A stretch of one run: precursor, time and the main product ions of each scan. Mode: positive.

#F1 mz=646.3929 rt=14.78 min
major, >25% at m/z 347.2127 / 346.2083 / 247.1431 / 646.3951 / 187.1088 / 460.2997 / 248.1452 / 219.1452 / 220.1475 / 402.1776 / 459.3007 / 628.2856 / 342.1263 / 460.2786 / 401.1291 / 431.3105.
minor, <25% at m/z 611.1744 / 432.3087 / 361.2300 / 531.2330 / 371.1315 / 368.1976 / 120.0788 / 188.1158 / 237.0930 / 300.1877 / 72.0821 / 86.0956.

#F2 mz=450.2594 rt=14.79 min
major, >25% at m/z 86.0978 / 295.1606 / 144.1004.
minor, <25% at m/z 182.0843 / 269.1832 / 261.1489 / 165.0515 / 192.1058 / 432.2081 / 279.1315 / 69.0721 / 162.0888 / 315.1635 / 136.0763 / 128.1070 / 285.1528 / 427.1749 / 415.1328 / 190.0883 / 295.1273 / 293.1185 / 279.1729 / 154.1270 / 130.0811 / 224.1220 / 70.0675 / 156.1124 / 303.1663.

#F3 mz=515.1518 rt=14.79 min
major, >25% at m/z 177.0564 / 145.0264.
minor, <25% at m/z 303.0876 / 469.2174 / 497.3031 / 263.1478 / 497.2376 / 497.2659 / 149.0597 / 290.1107 / 222.1120 / 229.1527 / 365.1675 / 117.0302 / 391.1197 / 243.0637 / 372.2212 / 283.0999 / 497.1668 / 495.2734 / 269.1036 / 255.1082 / 243.1231 / 402.1187 / 225.0833 / 399.1696 / 86.0946 / 184.0928.

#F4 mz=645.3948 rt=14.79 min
major, >25% at m/z 346.2163 / 247.1457 / 219.1479 / 645.3898 / 459.2909 / 627.2885 / 431.2939 / 187.1041.
minor, <25% at m/z 346.1980 / 120.0834 / 556.3165 / 401.1529 / 383.1723 / 360.2303 / 399.1471 / 401.1761 / 591.2552 / 86.0992 / 599.1812 / 187.1191 / 540.2485 / 345.1531 / 371.1638 / 498.1884 / 300.2003 / 460.1517 / 283.0844 / 249.1119.

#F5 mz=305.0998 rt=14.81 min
major, >25% at m/z 151.0408 / 123.0445.
minor, <25% at m/z 305.1034 / 181.0477 / 108.0235 / 77.0396 / 209.1183 / 128.0632 / 259.0909 / 245.1099 / 191.1185 / 172.0531 / 167.0900 / 65.0403 / 156.9918 / 84.0799 / 69.0709 / 167.1059 / 70.0697 / 57.0340 / 79.0535.

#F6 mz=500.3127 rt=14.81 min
major, >25% at m/z 265.1549 / 483.1262 / 217.0950 / 472.2306 / 316.1675 / 326.0672 / 311.1877 / 72.0797 / 121.0884 / 268.1485 / 257.1139 / 235.1036 / 120.0835 / 213.1704.
minor, <25% at m/z 307.0898 / 86.0996 / 207.1058 / 465.2702 / 317.1938 / 298.1671 / 295.1384 / 278.1401 / 72.0867 / 163.0960 / 317.1725 / 218.1037.

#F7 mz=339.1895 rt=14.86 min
major, >25% at m/z 339.1880 / 226.1072 / 293.0786.
minor, <25% at m/z 146.0607 / 281.0780 / 250.0582 / 139.0544 / 194.0743 / 243.1098 / 255.1420 / 250.0728 / 237.0897 / 136.0335 / 295.1104 / 278.0564 / 150.0976 / 141.0663 / 249.0729 / 130.0601 / 165.0660 / 70.0682 / 135.0772 / 298.0500 / 293.0679 / 117.0605 / 238.1231 / 214.0944 / 205.0665.

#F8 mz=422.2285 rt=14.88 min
major, >25% at m/z 357.1354 / 86.0978 / 315.1244 / 283.0932.
minor, <25% at m/z 161.0592 / 120.0812 / 279.1799 / 239.1386 / 255.0984 / 250.0614 / 167.0696 / 327.1336 / 325.1120 / 223.0785 / 203.0699 / 237.0849 / 297.1076 / 179.0702 / 324.1010 / 404.2056 / 205.0845 / 300.0901 / 191.0650 / 175.0730 / 69.0720 / 233.0818 / 333.1796 / 310.0905.

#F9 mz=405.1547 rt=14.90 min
major, >25% at m/z 357.1336 / 301.0687 / 167.0654 / 161.0623 / 223.0729 / 240.0411 / 173.0605 / 239.0667 / 316.0995.
minor, <25% at m/z 283.0909 / 251.0726 / 227.0599 / 325.1198 / 192.1048 / 316.0837 / 357.1129 / 119.0870 / 211.0723 / 315.1165 / 205.0948 / 315.1320 / 123.0505 / 167.0892 / 255.1013 / 246.1028 / 240.1526 / 387.1346 / 70.0654.

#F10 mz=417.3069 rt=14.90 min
major, >25% at m/z 241.1553 / 72.0832 / 231.1730 / 231.1620.
minor, <25% at m/z 353.1883 / 258.1255 / 142.0846 / 399.2259 / 382.1443 / 372.2389 / 91.0505 / 55.0556 / 167.0648 / 86.1001 / 114.0906 / 110.0643 / 194.0654 / 179.0789 / 335.0835 / 293.0786 / 67.0531 / 265.0835 / 173.0948 / 253.1070 / 216.1321 / 163.0342 / 151.0821 / 132.1032.

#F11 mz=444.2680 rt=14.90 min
major, >25% at m/z 186.1127 / 86.0970 / 297.1552 / 72.0838 / 164.1054 / 297.1329 / 426.2028 / 214.0999 / 214.1137 / 251.1485 / 444.2627.
minor, <25% at m/z 299.1913 / 324.0773 / 426.1780 / 414.1070 / 382.1856 / 186.0779 / 253.1205 / 245.0092 / 234.1123 / 233.1653 / 192.0932 / 96.0438 / 343.1555 / 336.1384 / 324.1764 / 140.1157 / 70.0666.

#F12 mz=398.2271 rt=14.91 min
major, >25% at m/z 398.2271 / 239.1446.
minor, <25% at m/z 352.1767 / 267.1324 / 126.0530 / 345.1269 / 193.0846 / 190.0881 / 171.0750 / 199.9623 / 191.0748 / 173.0659 / 152.1072 / 136.0396 / 249.0627 / 128.1022 / 352.1162 / 86.0987 / 306.1480 / 169.0991 / 162.0895.

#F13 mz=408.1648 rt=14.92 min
major, >25% at m/z 355.1144 / 313.1055 / 271.0941.
minor, <25% at m/z 281.0817 / 373.1222 / 253.0856 / 239.0697 / 298.0879 / 211.0762 / 283.0934 / 282.0842 / 259.0964 / 256.0727 / 295.0915 / 266.0553 / 408.1659 / 285.1169 / 210.0667 / 353.9897 / 238.0604 / 298.0740 / 120.0785 / 253.1000 / 270.0915 / 373.1541.

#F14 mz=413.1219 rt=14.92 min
major, >25% at m/z 413.1192.
minor, <25% at m/z 395.2726 / 307.1031 / 254.0970 / 341.1454 / 301.1406 / 70.0686 / 211.0935 / 171.0805 / 293.1812 / 200.1200 / 330.9782 / 322.2328 / 313.1511 / 198.0928.

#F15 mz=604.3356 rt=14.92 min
major, >25% at m/z 245.1299 / 473.2404 / 217.1271 / 344.1947 / 586.2030 / 197.1256 / 256.0863.
minor, <25% at m/z 382.1070 / 374.1623 / 458.2148 / 243.1273 / 226.1176 / 376.1837 / 249.1151 / 247.1366 / 491.2515 / 120.0824 / 413.1812 / 70.0656 / 204.0713 / 86.0902 / 602.3898 / 136.0733 / 529.2784 / 378.2038.

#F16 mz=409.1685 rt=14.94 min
major, >25% at m/z 356.1177 / 314.1068 / 272.0980.
minor, <25% at m/z 229.1389 / 314.1257 / 282.0863 / 374.1159 / 363.1549 / 199.1009 / 355.1324 / 252.0943 / 212.0815 / 276.0714 / 231.0667 / 116.0723 / 72.0843 / 79.0533 / 297.0980 / 271.1098 / 260.0957 / 249.0672 / 156.0742 / 150.0975 / 244.0932 / 229.0802 / 186.0807.

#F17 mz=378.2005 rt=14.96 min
major, >25% at m/z 120.0824 / 223.1066.
minor, <25% at m/z 128.1062 / 332.1758 / 253.1350 / 212.1000 / 289.1877 / 86.0990 / 265.0662 / 121.0835 / 166.0882 / 360.2088 / 149.9929 / 69.0742 / 121.0625 / 240.0498 / 215.1404 / 209.0833 / 197.0622 / 79.0526 / 77.0367 / 166.0800 / 72.0849 / 162.0778 / 160.0860 / 154.0655 / 135.0758 / 125.0979.

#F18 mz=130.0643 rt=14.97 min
major, >25% at m/z 130.0638 / 77.0374 / 84.0472.
minor, <25% at m/z 51.0249 / 56.0523 / 103.0504 / 84.0859 / 72.9401 / 88.9051 / 75.0253 / 75.9455 / 60.9869 / 89.9434 / 70.9802 / 51.0342.

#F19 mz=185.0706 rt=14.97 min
major, >25% at m/z 140.0502 / 167.0598 / 185.0692.
minor, <25% at m/z 130.0644 / 166.0516 / 113.0387 / 114.0299 / 139.0430 / 156.0638 / 115.0548 / 128.0478 / 157.0832 / 77.0431 / 89.0422 / 57.9378 / 155.0637 / 165.0440 / 91.0537 / 158.0524.

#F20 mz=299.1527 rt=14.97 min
major, >25% at m/z 283.0576 / 250.9844 / 267.0157 / 167.0736 / 140.1450 / 299.1536 / 168.0713 / 167.0631 / 156.0776.
minor, <25% at m/z 122.0325 / 185.1193 / 149.0574 / 123.0472 / 121.0220 / 94.0654 / 192.9923 / 180.9940 / 77.0428 / 137.0594 / 57.0742 / 221.9992 / 154.1223 / 84.0802 / 83.0481.

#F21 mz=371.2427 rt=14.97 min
major, >25% at m/z 266.9972 / 250.9681 / 355.0687 / 73.0474 / 281.0522.
minor, <25% at m/z 248.9855 / 265.0184 / 371.2460 / 190.9993 / 222.9340 / 207.0324 / 206.9904 / 265.0319 / 284.9974 / 129.0546 / 205.0199 / 133.0119 / 353.1352 / 268.9829 / 178.9659 / 192.9838 / 149.0459 / 325.1414 / 111.0463 / 101.0621 / 147.0646 / 166.0504 / 355.1215.

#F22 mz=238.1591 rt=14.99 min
major, >25% at m/z 222.1260 / 238.1569.
minor, <25% at m/z 206.0959 / 223.1338 / 194.0942 / 193.0859 / 167.0713 / 195.1018 / 166.0633 / 192.0809 / 165.0668 / 207.1027 / 180.0810 / 220.1114.

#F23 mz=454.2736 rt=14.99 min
major, >25% at m/z 116.0720 / 86.0971 / 197.1282 / 70.0674 / 117.0731 / 339.2080.
minor, <25% at m/z 198.1266 / 87.1015 / 230.1490 / 311.2198 / 229.1463 / 226.1353 / 225.1256 / 194.0830 / 84.0490 / 230.1654 / 359.1997 / 338.2049 / 71.0701 / 280.1499 / 124.0771 / 166.0755 / 166.0882 / 311.1600 / 297.1514.

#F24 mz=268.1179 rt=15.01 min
major, >25% at m/z 166.0489 / 222.1131 / 180.0655.
minor, <25% at m/z 154.0479 / 94.0639 / 137.0198 / 82.0636 / 134.0623 / 106.0621 / 156.0671 / 93.0577 / 124.0400 / 78.0351 / 110.0591 / 194.1203 / 79.0557 / 77.0376 / 134.0578 / 261.0410 / 93.0529 / 188.0485 / 176.0875 / 176.1062 / 162.0561 / 69.0727 / 69.0686 / 136.0386.

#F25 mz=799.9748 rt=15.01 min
major, >25% at m/z 791.4488.
minor, <25% at m/z 147.1045 / 775.4329 / 775.4648 / 745.4374 / 555.2869 / 791.5085 / 367.2280 / 221.1348 / 335.1764 / 335.1518 / 555.3234 / 73.0667 / 537.3070 / 223.1172 / 159.1009 / 70.0629 / 791.9692 / 782.2490 / 683.3580 / 649.3387 / 57.0380.

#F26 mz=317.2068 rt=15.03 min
major, >25% at m/z 158.1190 / 86.0988 / 183.0868 / 271.1452 / 132.1019 / 129.0672 / 253.1328.
minor, <25% at m/z 242.1118 / 232.1395 / 202.1060 / 185.1122 / 181.9885 / 169.0854 / 130.0616 / 229.1357 / 200.0821 / 253.1036 / 102.0510 / 225.0472 / 200.0691 / 77.0408 / 156.0742 / 120.0762 / 103.0549 / 95.0849 / 229.0610 / 190.1338 / 124.0371.

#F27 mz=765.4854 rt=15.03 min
major, >25% at m/z 381.2500 / 282.1807 / 676.4431.
minor, <25% at m/z 676.4144 / 183.1481 / 385.2396 / 211.1399 / 171.1127 / 391.2136 / 353.2584 / 406.2278 / 765.4848 / 84.0817 / 296.1913 / 747.3368 / 390.1927 / 747.1957 / 143.1184.

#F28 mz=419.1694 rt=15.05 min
major, >25% at m/z 401.1656 / 219.0995 / 419.1649 / 231.0994 / 217.0864 / 218.0938 / 401.1457 / 369.1193 / 149.0247 / 216.0815 / 337.1010 / 183.0661 / 277.0833.
minor, <25% at m/z 279.0633 / 337.1192 / 253.1182 / 128.0607 / 244.1362 / 189.0618 / 144.0546 / 182.0771 / 319.1017 / 171.0390 / 141.0686 / 159.0817 / 232.1137 / 129.0672 / 127.0549.

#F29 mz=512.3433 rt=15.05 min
major, >25% at m/z 512.3393 / 282.1828 / 183.1501 / 395.2596 / 211.1453.
minor, <25% at m/z 70.0667 / 367.2712 / 86.0965 / 185.1319 / 157.1370 / 494.3513 / 397.2963 / 413.2897 / 369.3097 / 298.1839 / 298.2205 / 397.2701 / 369.2802 / 231.1692 / 227.1767 / 264.1651 / 253.1405 / 219.0997 / 355.1736 / 181.0701 / 135.0783 / 296.1234 / 209.1650.

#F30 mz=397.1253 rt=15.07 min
major, >25% at m/z 397.1270.
minor, <25% at m/z 238.1231 / 165.0044 / 86.0975 / 91.0506.

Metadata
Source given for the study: vinegar
Acquired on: Agilent 5977B,  TripleTOF5600
Material: commercial vinegar
Study: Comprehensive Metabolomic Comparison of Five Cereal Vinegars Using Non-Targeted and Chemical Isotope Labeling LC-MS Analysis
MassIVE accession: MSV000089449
